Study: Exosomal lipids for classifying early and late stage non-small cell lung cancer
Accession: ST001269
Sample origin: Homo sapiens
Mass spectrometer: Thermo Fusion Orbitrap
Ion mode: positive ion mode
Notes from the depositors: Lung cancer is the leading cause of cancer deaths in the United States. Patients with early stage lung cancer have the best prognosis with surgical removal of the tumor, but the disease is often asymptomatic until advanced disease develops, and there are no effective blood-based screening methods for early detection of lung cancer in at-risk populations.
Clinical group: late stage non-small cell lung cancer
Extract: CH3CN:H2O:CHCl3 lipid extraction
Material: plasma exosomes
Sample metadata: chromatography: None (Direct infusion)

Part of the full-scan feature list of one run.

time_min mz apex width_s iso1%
8.37 879.819 7.3e4 59 -
8.37 692.406 4.0e4 65 -
8.55 384.223 3.9e4 43 -
8.55 356.372 3.8e4 43 -
8.64 431.917 5.9e4 264 -
8.64 629.862 5.8e4 269 -
8.64 354.895 5.1e4 113 -
8.64 765.837 3.8e4 86 -
8.64 284.910 3.8e4 75 -
8.64 204.093 3.8e4 32 -
8.64 890.817 3.4e4 22 -
8.73 540.535 4.8e4 65 -
8.73 927.820 4.0e4 75 -
8.82 897.731 6.8e4 92 -
8.82 257.247 4.2e4 151 -
8.82 692.634 4.1e4 38 -
8.91 528.912 4.8e4 162 -
8.91 301.211 3.9e4 102 -
9.00 668.870 4.6e4 113 -
9.09 195.138 3.9e4 70 -
9.09 1001.792 3.8e4 38 -
9.09 225.112 3.4e4 48 -
9.18 752.790 4.3e4 75 -
9.18 220.182 4.1e4 65 -
9.27 652.412 4.8e4 113 -
9.27 1196.825 4.7e4 129 -
9.27 785.653 4.3e4 48 -
9.27 764.574 4.2e4 54 -
9.27 692.480 4.1e4 65 -
9.27 539.162 4.0e4 75 -
9.27 298.274 3.9e4 65 -
9.27 831.805 3.5e4 43 -
9.27 505.425 3.5e4 32 -
9.36 697.849 4.5e4 108 -
9.45 664.887 3.4e4 32 -
9.54 275.162 4.0e4 113 -
9.81 234.134 3.7e4 43 -
9.81 898.734 3.4e4 38 -
9.81 648.577 3.4e4 59 -
9.81 270.170 3.3e4 48 -
9.99 1008.908 4.7e4 97 -
